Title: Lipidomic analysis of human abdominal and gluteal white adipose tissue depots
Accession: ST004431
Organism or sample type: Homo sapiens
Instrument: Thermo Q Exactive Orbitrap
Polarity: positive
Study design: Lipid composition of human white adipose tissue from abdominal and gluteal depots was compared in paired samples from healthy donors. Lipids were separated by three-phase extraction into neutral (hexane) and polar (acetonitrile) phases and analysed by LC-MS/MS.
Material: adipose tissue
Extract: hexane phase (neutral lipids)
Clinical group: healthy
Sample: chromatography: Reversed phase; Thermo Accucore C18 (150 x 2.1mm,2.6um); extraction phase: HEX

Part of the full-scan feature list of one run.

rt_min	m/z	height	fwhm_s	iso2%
6.03	295.2122	5.6e4	19	-
6.03	425.3666	5.6e4	16	-
6.07	504.3609	1.4e6	56	6
6.07	702.2145	1.2e6	11	45
6.07	481.2848	5.7e5	54	-
6.07	497.2588	1.5e5	37	-
6.07	364.3580	1.5e5	21	-
6.07	519.3604	1.4e5	54	-
6.07	490.3457	1.4e5	56	-
6.07	571.4614	8.1e4	304	-
6.07	514.4102	7.1e4	21	-
6.07	513.8896	6.4e4	16	-
6.12	431.8589	6.3e4	35	-
6.12	636.5566	5.8e4	40	-
6.12	291.1953	5.5e4	61	-
6.12	754.6544	4.8e4	19	-
6.16	482.3256	6.8e4	16	-
6.20	457.2723	5.2e5	53	-
6.20	640.5365	3.7e5	53	-
6.20	437.4363	8.0e4	19	-
6.20	280.8907	5.3e4	29	-
6.25	464.3746	1.4e6	56	6
6.25	354.3008	2.6e5	16	-
6.25	520.3337	7.7e4	21	-
6.25	391.8297	7.3e4	138	-
6.25	354.8950	6.4e4	64	-
6.25	304.1548	5.4e4	27	-
6.29	596.5105	3.8e5	56	-
6.29	376.3153	3.7e5	19	-
6.29	751.6219	2.4e5	32	-
6.29	342.3736	7.8e4	285	-
6.29	552.3933	7.7e4	45	-
6.29	326.2329	6.1e4	72	-
6.34	565.4055	4.0e5	8	-
6.34	801.5536	1.8e5	13	-
6.34	454.4627	8.8e4	27	-
6.34	371.3273	8.1e4	256	-
6.34	510.3914	6.1e4	43	-
6.34	862.7880	5.8e4	32	-
6.38	432.3007	3.3e5	11	-
6.38	324.3266	1.4e5	51	-
6.38	661.4667	6.6e4	13	-
6.43	552.4843	3.6e5	53	-
6.43	656.5100	1.1e5	27	-
6.43	257.0999	1.0e5	198	-
6.43	411.1197	8.6e4	181	-
6.43	527.3697	7.6e4	45	-
6.43	252.1575	6.1e4	32	-
6.47	423.3269	3.0e5	11	-
6.47	546.4374	8.9e4	59	-
6.47	407.3142	8.4e4	35	-
6.47	551.3939	8.4e4	30	-
6.47	293.1745	7.0e4	75	-
6.47	332.2800	6.4e4	24	-
6.47	390.3225	6.4e4	35	-
6.47	269.1754	6.1e4	21	-
6.51	450.3376	8.2e5	11	-
6.51	472.3195	5.1e5	11	-
6.51	294.2409	1.1e5	161	-
6.51	399.3478	8.2e4	45	-
6.51	716.5307	7.5e4	19	-
6.51	507.3675	7.1e4	40	-
6.56	427.8472	8.4e4	272	-
6.56	740.6397	6.7e4	43	-
6.56	881.7602	6.7e4	56	-
6.56	492.3650	6.6e4	27	-
6.61	326.3423	3.3e5	56	-
6.61	508.4582	3.2e5	51	-
6.61	554.4430	2.3e5	11	-
6.61	464.8955	8.4e4	264	-
6.61	288.2537	7.5e4	264	-
6.61	321.2408	5.8e4	32	-
6.65	447.3840	2.4e5	14	-
6.65	514.4095	5.5e4	16	-
6.69	312.3266	1.5e6	22	-
6.69	306.8521	1.7e5	560	-
6.69	273.2622	1.4e5	892	-
6.69	460.3644	1.3e5	145	-
6.69	618.3493	1.1e5	355	-
6.69	259.1329	9.5e4	368	-
6.69	565.4060	8.9e4	11	-
6.69	683.3679	8.9e4	67	-
6.69	281.1745	7.4e4	293	-
6.69	504.8607	7.2e4	248	-
6.69	560.4525	7.1e4	27	-
6.69	615.4883	6.5e4	40	-
6.69	268.1993	6.1e4	35	-
6.74	266.1732	2.3e5	61	-
6.74	425.1351	1.9e5	75	-
6.74	659.2882	1.2e5	67	-
6.74	365.2781	9.6e4	56	-
6.74	532.8829	5.9e4	16	-
6.74	412.8539	5.4e4	27	-
6.74	579.9293	5.2e4	16	-
6.78	338.3422	7.8e5	13	-
6.78	360.3247	1.8e5	11	-
6.78	400.4157	1.0e5	27	-
6.78	627.5402	6.9e4	27	-
6.78	730.5222	6.0e4	21	-
6.78	494.8300	6.0e4	27	-
6.83	471.2881	3.4e5	32	-
6.83	479.3933	3.3e5	56	-
6.83	253.1803	1.3e5	24	-
6.83	385.8735	9.9e4	387	-
6.83	972.7565	8.8e4	35	-
6.83	426.3949	7.9e4	32	-
6.83	363.2531	5.5e4	37	-
6.87	509.3251	1.1e6	35	-
6.87	327.2534	8.5e5	40	-
6.87	502.4112	3.6e5	37	-
6.87	561.3388	1.1e5	32	-
6.87	259.9160	5.8e4	19	-
6.87	252.9977	5.2e4	40	-
6.92	552.1978	1.1e6	32	31
6.92	371.1017	1.2e5	37	-
6.92	463.3793	1.0e5	11	-
6.92	508.3680	8.9e4	16	-
6.92	674.4123	7.3e4	120	-
6.92	327.3457	7.3e4	48	-
6.92	520.3338	7.2e4	237	-
6.92	315.2535	6.7e4	256	-
6.92	636.5573	5.3e4	13	-
6.96	464.4319	3.2e5	51	-
6.96	426.8423	8.4e4	301	-
6.96	322.2723	8.0e4	53	-
7.01	776.2334	9.8e5	13	55
7.01	445.3323	1.8e5	29	-
7.01	612.1649	1.2e5	27	-
7.01	966.7969	9.2e4	35	-
7.01	375.8446	8.3e4	269	-
7.01	558.4024	7.2e4	13	-
7.01	504.3209	5.7e4	19	-
7.05	971.7529	1.5e5	43	-
7.05	467.3142	1.3e5	29	-
7.05	969.7381	1.2e5	19	-
7.05	964.7816	1.0e5	19	-
7.05	301.9006	7.9e4	48	-
7.05	270.3160	5.4e4	35	-
7.09	710.4914	3.6e5	11	-
7.09	687.4154	3.1e5	11	-
7.09	530.4423	1.7e5	51	-
7.14	568.4585	3.5e5	11	-
7.14	427.3580	9.8e4	11	-
7.14	411.1726	8.1e4	290	-
7.14	507.1389	8.0e4	91	-
7.14	296.2307	7.1e4	56	-
7.14	396.9076	6.6e4	80	-
7.14	901.8062	6.6e4	152	-
7.14	513.3892	6.4e4	21	-
7.14	372.0662	5.9e4	24	-
7.18	420.4055	3.7e5	48	-
7.18	450.3577	2.0e5	48	-
7.18	403.3787	1.3e5	43	-
7.18	836.7343	1.0e5	360	-
7.18	710.5939	7.6e4	277	-
7.18	907.7780	6.7e4	83	-
7.18	342.8690	5.5e4	11	-
7.18	332.2799	5.3e4	21	-
7.23	478.3900	1.0e6	56	-
7.23	510.3564	3.4e5	27	-
7.23	492.3673	1.3e5	42	-
7.23	536.4327	1.1e5	34	-
7.23	753.6440	8.3e4	432	-
7.23	644.4936	6.4e4	106	-
7.23	470.8530	5.8e4	29	-
7.27	910.7145	1.4e5	34	-
7.27	447.3738	8.4e4	32	-
7.27	285.2986	5.4e4	27	-
7.32	537.3138	1.4e6	13	-
7.32	582.3714	1.0e6	11	-
7.32	554.3403	5.9e5	8	-
7.32	559.2953	5.0e5	11	-
7.32	859.6064	2.1e5	34	-
7.32	289.1802	1.4e5	37	-
7.32	917.7993	6.7e4	40	-
7.32	412.8533	6.0e4	13	-
7.32	374.0634	5.6e4	19	-
7.36	915.6690	1.2e6	16	17
7.36	366.3734	4.1e5	11	-
7.36	376.3789	1.7e5	40	-
7.36	860.5970	1.4e5	446	-
7.36	469.3025	1.3e5	32	-
7.36	931.6433	1.0e5	11	-
7.36	381.3341	8.1e4	19	-
7.36	386.8784	5.4e4	19	-
7.40	359.3525	1.6e5	37	-
7.40	488.3043	1.0e5	29	-
7.40	670.5630	6.4e4	56	-
7.45	414.4312	2.9e5	24	-
7.45	435.3267	1.8e5	11	-
7.45	623.4536	8.8e4	178	-
7.45	601.4400	8.0e4	29	-
7.45	579.9292	6.9e4	56	-
7.45	496.5098	6.6e4	50	-
7.45	660.4867	6.6e4	88	-
7.45	326.2329	6.3e4	80	-
7.49	448.3914	8.8e5	13	-
7.49	915.7061	5.6e5	11	-
7.49	277.1287	1.2e5	328	-
7.49	561.3193	7.8e4	19	-
7.49	645.4677	6.9e4	146	-
7.49	726.6236	6.1e4	24	-
7.49	513.4196	5.9e4	184	-
7.54	431.3526	4.8e5	11	-
7.54	427.3789	3.5e5	16	-
7.54	444.4056	2.4e5	16	-
7.54	472.4371	1.9e5	16	-
7.54	556.3651	1.4e5	24	-
7.54	558.4024	7.8e4	194	-
7.54	304.1548	6.9e4	194	-
7.54	794.7224	6.8e4	66	-
7.54	390.3224	6.5e4	175	-
7.54	341.2692	6.4e4	56	-
7.54	611.5456	5.0e4	19	-
7.58	649.4024	4.7e5	8	-
7.58	492.4427	1.2e5	29	-
7.58	453.8623	7.8e4	253	-
7.58	491.3749	7.3e4	27	-
7.58	298.2461	6.8e4	141	-
7.58	754.6543	6.0e4	27	-
7.63	915.6685	6.9e5	11	-
7.63	307.1906	5.2e5	11	-
7.63	425.3634	4.4e5	32	-
7.63	340.3579	1.9e5	101	-
7.63	520.4367	1.5e5	40	-
7.63	966.7973	1.0e5	13	-
7.63	273.1853	7.8e4	243	-
7.63	363.1722	5.8e4	16	-
7.67	506.4214	1.3e6	32	7
7.67	929.6843	1.7e5	13	-
7.71	470.4207	1.5e5	37	-
7.71	463.3200	7.4e4	29	-
7.71	255.1958	5.3e4	27	-
7.71	494.8303	5.2e4	35	-
7.76	499.3193	6.8e5	29	-
7.76	427.3580	5.5e4	11	-
7.76	446.8893	5.1e4	19	-
7.80	280.2356	5.6e4	59	-
7.85	352.3576	8.8e4	29	-
7.85	513.3891	6.7e4	93	-
7.85	545.3823	6.5e4	16	-
7.85	602.4278	6.2e4	37	-
7.85	640.5852	6.1e4	16	-
7.85	270.3159	5.5e4	35	-
7.85	765.6442	5.2e4	21	-
7.89	540.4270	4.4e5	27	-
7.89	433.3658	3.0e5	11	-
7.89	456.4418	1.5e5	11	-
7.89	428.4105	1.2e5	11	-
7.89	263.2374	7.8e4	488	-
7.89	409.2723	6.4e4	93	-
7.89	481.2854	6.3e4	16	-
7.89	510.3910	6.1e4	29	-
7.94	490.4026	1.2e5	11	-
7.94	516.3910	9.0e4	58	-
7.94	483.8432	8.7e4	272	-
7.94	328.2568	8.1e4	19	-
7.94	780.6353	6.3e4	29	-
7.94	429.1233	5.2e4	51	-
7.94	497.4247	4.6e4	24	-
7.98	636.5570	5.8e4	43	-
7.98	651.3365	5.1e4	24	-
8.02	850.2522	8.2e5	11	63
8.02	694.4604	5.5e5	8	-
8.02	530.4423	3.0e5	27	-
8.02	911.6601	9.0e4	16	-
8.02	572.4348	5.3e4	37	-
8.07	355.2846	6.7e5	27	-
8.07	546.4891	1.7e5	29	-
8.07	558.4738	1.1e5	27	-
8.07	686.1823	9.2e4	11	-
8.07	332.2800	5.0e4	29	-
8.11	419.3522	1.2e5	11	-
8.11	270.2147	5.4e4	40	-
8.16	626.2164	1.4e6	19	36
8.16	467.3173	2.8e5	13	-
8.16	445.3358	1.0e5	11	-
8.16	371.1016	9.0e4	37	-
8.16	747.5353	6.7e4	74	-
8.16	518.4065	6.0e4	19	-
8.20	261.0929	6.8e4	48	-
8.20	341.2691	4.6e4	19	-
8.25	497.3612	2.7e5	35	-
8.25	475.3792	2.2e5	37	-
8.25	317.1154	7.6e4	184	-
8.25	628.4983	6.0e4	69	-
8.25	862.7883	5.9e4	141	-
8.25	513.3363	5.6e4	27	-
8.29	447.3837	1.9e5	11	-
8.29	322.1865	6.8e4	197	-
8.33	576.4666	3.9e5	21	-
8.33	569.3647	2.2e5	21	-
8.33	514.4096	6.4e4	104	-
8.33	696.5782	5.5e4	45	-
8.33	453.3986	5.1e4	53	-
8.33	439.8724	4.6e4	16	-
8.38	450.3470	3.9e5	13	-
8.38	564.4303	2.9e5	19	-
8.38	428.3653	2.7e5	13	-
8.38	427.3580	2.0e5	13	-
8.38	592.4611	7.0e4	16	-
8.42	933.7766	8.9e5	13	-
8.42	569.3861	3.3e5	19	-
8.42	978.8348	2.3e5	11	-
8.42	585.3598	7.9e4	13	-
8.42	879.7474	6.7e4	37	-
8.42	370.2956	4.7e4	51	-
8.42	754.6196	4.4e4	27	-
8.47	491.3753	6.9e4	88	-
8.47	342.8692	5.7e4	117	-
8.51	295.2125	5.2e4	24	-
8.51	385.2351	4.7e4	16	-
8.56	395.3316	6.1e5	11	-
8.56	948.7872	1.3e5	11	-
8.56	386.8786	5.4e4	61	-
8.60	494.5669	1.8e5	27	-
8.60	317.8859	1.1e5	384	-
8.60	318.8910	5.3e4	29	-
8.64	1199.7759	3.3e5	11	-
8.64	341.2693	5.2e4	32	-
8.69	698.5000	1.1e5	11	-
8.69	488.3594	6.2e4	16	-
8.69	730.5222	5.5e4	32	-
8.69	579.9296	5.2e4	19	-
8.73	409.3110	2.8e5	13	-
8.73	308.2800	8.7e4	315	-
8.73	359.2052	7.3e4	184	-
8.73	736.6103	5.8e4	93	-
8.78	511.3776	8.9e4	24	-
8.78	429.1229	5.7e4	43	-
8.82	422.3425	2.8e5	11	-
8.87	609.3266	1.4e5	11	-
8.87	443.8330	7.1e4	237	-
8.87	510.3916	6.4e4	35	-
8.87	261.0930	5.9e4	40	-
8.87	424.2033	5.7e4	64	-
8.87	300.2173	5.6e4	59	-
8.91	438.3479	8.7e5	13	-
8.91	416.3647	6.8e5	11	-
8.91	454.3212	1.8e5	11	-
8.91	302.1448	1.3e5	210	-
8.91	433.3678	9.1e4	13	-
8.96	469.3662	4.4e5	13	-
8.96	385.1545	6.9e4	120	-
8.96	479.2625	6.0e4	101	-
8.96	497.4249	5.0e4	40	-
8.96	491.1130	5.0e4	27	-
8.96	439.8726	4.8e4	21	-
8.96	269.1752	4.2e4	24	-
9.00	383.3315	1.3e5	32	-
9.00	837.7379	6.7e4	43	-
9.00	452.2344	5.9e4	90	-
9.00	504.3210	5.7e4	101	-
9.00	326.2331	5.6e4	69	-
9.00	385.2350	5.4e4	21	-
9.00	889.7703	5.1e4	16	-
9.04	924.2714	6.6e5	11	74
9.04	522.8541	5.3e4	32	-
9.09	607.3924	2.9e5	11	-
9.09	652.4504	2.5e5	11	-
9.09	624.4191	1.9e5	11	-
9.09	629.3741	1.6e5	11	-
9.13	449.3612	6.3e4	21	-
9.13	429.2610	6.1e4	77	-
9.13	391.1079	5.6e4	32	-
9.13	642.5330	5.1e4	32	-
9.18	586.4389	3.2e5	11	-
9.18	372.1365	1.1e5	443	-
9.18	611.5459	6.4e4	85	-
9.18	636.5567	5.8e4	59	-
9.22	270.2796	1.2e5	72	-
9.22	490.8704	6.3e4	53	-
9.22	267.2323	5.3e4	99	-
9.27	640.5885	2.4e5	24	-
9.27	422.8824	8.1e4	266	-
9.27	752.6047	6.5e4	29	-
9.27	257.1364	6.3e4	133	-
9.27	905.7646	5.4e4	51	-
9.27	754.6545	5.3e4	19	-
9.27	709.8259	5.1e4	24	-
9.31	647.4234	7.2e5	11	-
9.31	355.2846	6.3e5	24	-
9.31	738.5233	5.0e5	8	-
9.31	710.4919	3.7e5	8	-
9.31	558.4737	3.1e5	24	-
9.31	383.3161	2.2e5	21	-
9.31	586.5052	1.1e5	16	-
9.31	311.2574	8.1e4	293	-
9.31	371.1018	7.0e4	32	-
9.31	536.3901	6.5e4	32	-
9.31	894.8066	6.4e4	101	-
9.31	255.1959	5.8e4	80	-
9.31	363.2531	5.6e4	69	-
9.31	692.8357	5.6e4	85	-
9.31	780.6369	5.4e4	48	-
9.31	270.2148	5.4e4	29	-
9.35	700.2353	1.3e6	13	49
9.35	547.4005	8.0e5	11	-
9.35	569.3823	6.4e5	13	-
9.35	592.4583	2.2e5	13	-
